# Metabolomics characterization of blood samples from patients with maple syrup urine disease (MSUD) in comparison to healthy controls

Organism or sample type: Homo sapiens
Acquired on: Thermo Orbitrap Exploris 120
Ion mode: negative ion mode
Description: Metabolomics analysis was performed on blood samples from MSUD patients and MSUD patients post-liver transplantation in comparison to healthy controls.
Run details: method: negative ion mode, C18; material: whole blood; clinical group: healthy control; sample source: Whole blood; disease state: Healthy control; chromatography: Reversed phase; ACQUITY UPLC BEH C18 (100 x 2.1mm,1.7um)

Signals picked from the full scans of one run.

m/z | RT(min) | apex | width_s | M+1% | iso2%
397.9199 | 1.53 | 9.2e4 | 37 | - | -
80.9168 | 1.54 | 7.6e5 | 2 | - | -
78.9189 | 1.54 | 7.3e5 | 3 | - | -
188.9863 | 1.54 | 1.5e5 | 2 | - | -
514.7133 | 1.54 | 6.4e4 | 1 | 37 | -
160.9318 | 1.54 | 5.7e4 | 1 | - | -
130.9442 | 1.55 | 4.8e5 | 2 | - | -
142.9250 | 1.55 | 4.1e5 | 2 | - | -
93.0206 | 1.55 | 2.1e5 | 2 | - | -
162.9312 | 1.55 | 1.8e5 | 11 | - | -
355.9094 | 1.55 | 8.3e4 | 41 | - | -
237.9715 | 1.55 | 8.1e4 | 59 | - | -
176.9703 | 1.55 | 1.6e5 | 8 | - | -
173.9866 | 1.55 | 9.3e4 | 2 | - | -
120.0316 | 1.55 | 4.0e5 | 3 | - | -
137.0356 | 1.56 | 9.0e4 | 1 | - | -
267.0735 | 1.56 | 1.2e5 | 2 | - | -
130.9649 | 1.56 | 8.7e4 | 58 | - | -
715.8009 | 1.57 | 3.4e5 | 1 | - | -
162.9338 | 1.57 | 3.1e5 | 5 | - | -
138.0561 | 1.57 | 2.4e5 | 1 | - | -
129.0557 | 1.57 | 1.7e5 | 3 | - | -
373.2093 | 1.57 | 1.1e5 | 2 | 23 | -
237.9164 | 1.57 | 7.6e4 | 13 | - | -
628.7688 | 1.57 | 5.7e4 | 1 | 54 | -
281.9712 | 1.57 | 5.2e4 | 1 | - | -
203.9461 | 1.57 | 5.8e5 | 3 | - | -
420.1447 | 1.57 | 8.7e4 | 1 | - | -
78.9189 | 1.58 | 6.6e5 | 3 | - | -
120.0316 | 1.58 | 3.9e5 | 7 | - | -
237.9746 | 1.58 | 1.2e5 | 59 | - | -
190.0544 | 1.59 | 5.4e5 | 1 | 6 | -
117.9287 | 1.59 | 2.4e5 | 20 | - | -
131.9443 | 1.59 | 1.3e5 | 3 | - | -
235.9659 | 1.59 | 5.5e4 | 5 | - | -
80.9168 | 1.59 | 7.0e5 | 1 | - | -
89.0244 | 1.59 | 4.4e5 | 5 | - | -
162.9336 | 1.59 | 3.3e5 | 1 | 8 | -
115.9207 | 1.59 | 1.9e5 | 4 | - | -
160.9311 | 1.59 | 8.5e4 | 5 | - | -
165.0418 | 1.59 | 8.5e4 | 2 | - | -
147.0451 | 1.60 | 2.6e5 | 1 | 9 | -
187.0976 | 1.60 | 2.5e5 | 2 | - | -
176.9500 | 1.60 | 1.1e5 | 10 | - | -
289.9797 | 1.60 | 5.6e4 | 2 | - | -
390.1342 | 1.60 | 5.1e4 | 2 | - | -
160.9389 | 1.60 | 1.8e5 | 1 | - | -
418.1290 | 1.60 | 1.3e5 | 2 | - | -
392.1497 | 1.60 | 8.8e4 | 1 | - | -
143.9157 | 1.60 | 6.6e4 | 41 | - | -
211.0835 | 1.60 | 5.3e4 | 1 | - | -
238.9128 | 1.60 | 3.1e5 | 12 | - | -
188.0023 | 1.60 | 2.9e5 | 4 | - | -
341.0315 | 1.60 | 2.7e5 | 2 | 11 | -
340.0336 | 1.60 | 1.7e5 | 2 | - | -
199.0976 | 1.60 | 1.2e5 | 4 | - | -
131.0714 | 1.60 | 9.7e4 | 2 | - | -
327.0160 | 1.60 | 8.3e4 | 2 | - | -
246.0747 | 1.60 | 6.3e4 | 2 | - | -
639.8214 | 1.60 | 6.2e4 | 1 | - | -
235.9790 | 1.61 | 1.5e5 | 34 | - | -
185.0819 | 1.61 | 1.1e5 | 4 | - | -
426.1900 | 1.61 | 8.6e4 | 2 | - | -
435.6880 | 1.61 | 7.6e4 | 1 | - | -
782.3815 | 1.61 | 6.9e4 | 1 | - | -
342.0290 | 1.61 | 6.8e4 | 2 | - | -
446.0891 | 1.61 | 6.3e4 | 1 | - | -
206.9968 | 1.61 | 5.8e4 | 2 | - | -
443.1248 | 1.61 | 5.1e4 | 3 | - | -
178.0510 | 1.61 | 3.1e5 | 2 | - | -
172.9914 | 1.61 | 2.5e5 | 2 | - | -
617.7377 | 1.61 | 1.6e5 | 2 | 62 | -
186.1136 | 1.61 | 9.3e4 | 2 | - | -
160.9313 | 1.61 | 8.6e4 | 8 | - | -
218.9968 | 1.61 | 8.6e4 | 2 | - | -
532.1973 | 1.61 | 6.7e4 | 2 | - | -
497.1764 | 1.61 | 6.0e4 | 4 | 55 | -
239.9127 | 1.61 | 5.9e4 | 9 | - | -
195.0663 | 1.61 | 5.5e4 | 3 | - | -
204.9812 | 1.62 | 5.5e5 | 2 | 6 | -
208.0615 | 1.62 | 4.0e5 | 2 | 10 | -
201.1132 | 1.62 | 1.6e5 | 5 | - | -
199.0071 | 1.62 | 1.3e5 | 2 | - | -
340.1166 | 1.62 | 1.1e5 | 3 | - | -
498.1843 | 1.62 | 5.9e4 | 3 | 72 | -
459.0504 | 1.62 | 3.2e5 | 2 | 20 | -
159.1027 | 1.62 | 1.7e5 | 3 | - | -
940.7659 | 1.62 | 1.5e5 | 2 | - | -
211.0836 | 1.62 | 1.0e5 | 2 | - | -
596.7065 | 1.62 | 6.5e4 | 3 | - | -
423.1523 | 1.62 | 6.4e4 | 2 | - | -
474.1551 | 1.62 | 6.4e4 | 3 | - | -
501.2171 | 1.62 | 6.3e4 | 1 | - | -
215.0925 | 1.62 | 5.5e4 | 8 | - | -
247.1188 | 1.62 | 5.2e4 | 2 | - | -
78.9189 | 1.63 | 6.5e5 | 1 | - | -
489.1790 | 1.63 | 1.2e5 | 4 | 41 | -
182.0459 | 1.63 | 1.2e5 | 2 | - | -
488.1710 | 1.63 | 1.1e5 | 3 | 39 | -
478.1866 | 1.63 | 1.1e5 | 2 | - | -
160.0438 | 1.63 | 1.1e5 | 2 | - | -
245.1394 | 1.63 | 7.1e4 | 3 | - | -
595.6992 | 1.63 | 7.0e4 | 2 | 62 | -
241.1193 | 1.63 | 6.0e4 | 3 | - | -
476.1520 | 1.63 | 5.8e4 | 4 | - | -
178.0510 | 1.63 | 6.0e5 | 1 | 10 | -
689.3549 | 1.63 | 1.5e5 | 2 | 58 | -
411.1394 | 1.63 | 1.2e5 | 2 | - | -
941.4334 | 1.63 | 7.3e4 | 2 | - | -
474.7442 | 1.63 | 6.2e4 | 2 | - | -
586.6938 | 1.63 | 5.6e4 | 5 | - | -
160.9393 | 1.64 | 1.8e5 | 1 | - | -
484.7334 | 1.64 | 9.3e4 | 2 | - | -
490.1870 | 1.64 | 8.3e4 | 3 | - | -
233.0125 | 1.64 | 8.0e4 | 2 | - | -
603.3130 | 1.64 | 7.4e4 | 2 | 68 | -
137.0244 | 1.64 | 7.1e4 | 4 | - | -
89.0244 | 1.64 | 4.9e5 | 4 | - | -
263.1037 | 1.64 | 3.5e5 | 2 | 14 | -
391.1511 | 1.64 | 2.3e5 | 2 | 26 | -
406.1654 | 1.64 | 1.6e5 | 2 | 14 | -
161.0455 | 1.64 | 1.4e5 | 64 | - | -
397.1417 | 1.64 | 1.2e5 | 2 | 38 | -
379.0445 | 1.64 | 8.6e4 | 2 | - | -
696.3631 | 1.64 | 7.3e4 | 2 | 55 | -
714.2917 | 1.64 | 6.3e4 | 4 | - | -
203.9972 | 1.64 | 6.2e4 | 1 | - | -
491.0763 | 1.64 | 6.2e4 | 2 | - | -
164.0354 | 1.64 | 6.2e4 | 2 | - | -
274.1118 | 1.64 | 5.8e4 | 1 | - | -
404.1497 | 1.64 | 5.6e4 | 2 | - | -
363.0290 | 1.64 | 1.4e5 | 2 | - | -
380.0422 | 1.64 | 1.3e5 | 2 | - | -
587.7017 | 1.64 | 1.2e5 | 4 | 44 | -
477.1598 | 1.64 | 8.5e4 | 4 | - | -
165.0557 | 1.64 | 7.9e4 | 3 | - | -
285.0858 | 1.64 | 6.5e4 | 2 | - | -
184.0980 | 1.64 | 5.5e4 | 2 | - | -
366.0268 | 1.64 | 5.2e4 | 1 | - | -
599.3049 | 1.64 | 5.2e4 | 2 | - | -
499.1869 | 1.64 | 5.2e4 | 2 | - | -
229.1558 | 1.65 | 3.0e5 | 2 | 13 | -
383.1445 | 1.65 | 1.9e5 | 2 | 30 | -
476.1709 | 1.65 | 1.3e5 | 2 | - | -
210.0772 | 1.65 | 1.0e5 | 2 | - | -
227.1401 | 1.65 | 8.1e4 | 3 | - | -
727.3997 | 1.65 | 7.5e4 | 1 | - | -
678.3469 | 1.65 | 6.4e4 | 2 | - | -
183.0775 | 1.65 | 5.5e4 | 2 | - | -
160.9385 | 1.65 | 2.8e5 | 6 | - | -
217.0653 | 1.65 | 2.2e5 | 2 | - | -
584.3233 | 1.65 | 9.0e4 | 2 | 57 | -
481.1815 | 1.65 | 6.6e4 | 4 | 34 | -
502.1864 | 1.65 | 5.7e4 | 4 | - | -
763.3688 | 1.65 | 5.7e4 | 2 | 84 | -
655.8617 | 1.65 | 5.5e4 | 2 | - | -
461.1814 | 1.65 | 5.2e4 | 2 | - | -
431.2511 | 1.65 | 5.1e4 | 1 | - | -
745.8975 | 1.66 | 1.7e5 | 2 | 75 | -
204.0666 | 1.66 | 9.8e4 | 2 | - | -
261.1344 | 1.66 | 8.5e4 | 2 | - | -
382.1365 | 1.66 | 7.4e4 | 2 | - | -
410.1315 | 1.66 | 5.9e4 | 2 | - | -
520.1972 | 1.66 | 5.4e4 | 4 | - | -
186.0560 | 1.66 | 2.9e5 | 1 | 23 | -
430.1653 | 1.66 | 9.7e4 | 3 | - | -
389.1355 | 1.66 | 8.2e4 | 2 | - | -
162.0197 | 1.66 | 7.7e4 | 2 | - | -
151.0401 | 1.66 | 5.7e4 | 9 | - | -
215.1289 | 1.67 | 3.2e5 | 2 | 14 | -
230.9969 | 1.67 | 1.3e5 | 2 | - | -
610.1900 | 1.67 | 6.2e4 | 3 | 58 | -
571.2644 | 1.67 | 6.1e4 | 2 | 70 | -
591.3150 | 1.67 | 5.9e4 | 2 | - | -
579.7041 | 1.67 | 5.8e4 | 4 | - | -
238.0721 | 1.67 | 4.3e5 | 2 | 11 | -
413.2406 | 1.67 | 1.1e5 | 2 | - | -
245.1296 | 1.67 | 1.1e5 | 2 | - | -
181.0870 | 1.67 | 7.2e4 | 5 | - | -
93.0345 | 1.67 | 5.2e4 | 2 | - | -
142.0662 | 1.68 | 6.6e4 | 2 | - | -
528.2022 | 1.68 | 6.2e4 | 4 | - | -
469.1622 | 1.68 | 6.1e4 | 4 | - | -
285.1820 | 1.68 | 5.8e4 | 3 | - | -
420.1811 | 1.68 | 4.2e5 | 2 | 22 | -
166.0509 | 1.68 | 1.9e5 | 3 | - | -
218.9968 | 1.68 | 8.6e4 | 2 | - | -
240.0877 | 1.68 | 5.6e4 | 2 | - | -
179.0350 | 1.68 | 5.3e4 | 3 | - | -
254.1034 | 1.68 | 5.1e4 | 3 | - | -
472.1761 | 1.69 | 1.2e5 | 2 | - | -
418.1655 | 1.69 | 8.5e4 | 2 | - | -
465.1600 | 1.69 | 8.1e4 | 3 | 61 | -
243.0445 | 1.69 | 7.1e4 | 2 | - | -
261.1244 | 1.69 | 5.5e4 | 2 | - | -
259.1187 | 1.69 | 5.2e4 | 10 | - | -
105.0172 | 1.69 | 5.3e5 | 4 | - | -
183.1027 | 1.69 | 3.2e5 | 3 | 13 | -
474.1917 | 1.69 | 1.7e5 | 7 | - | -
269.0796 | 1.69 | 9.2e4 | 2 | - | -
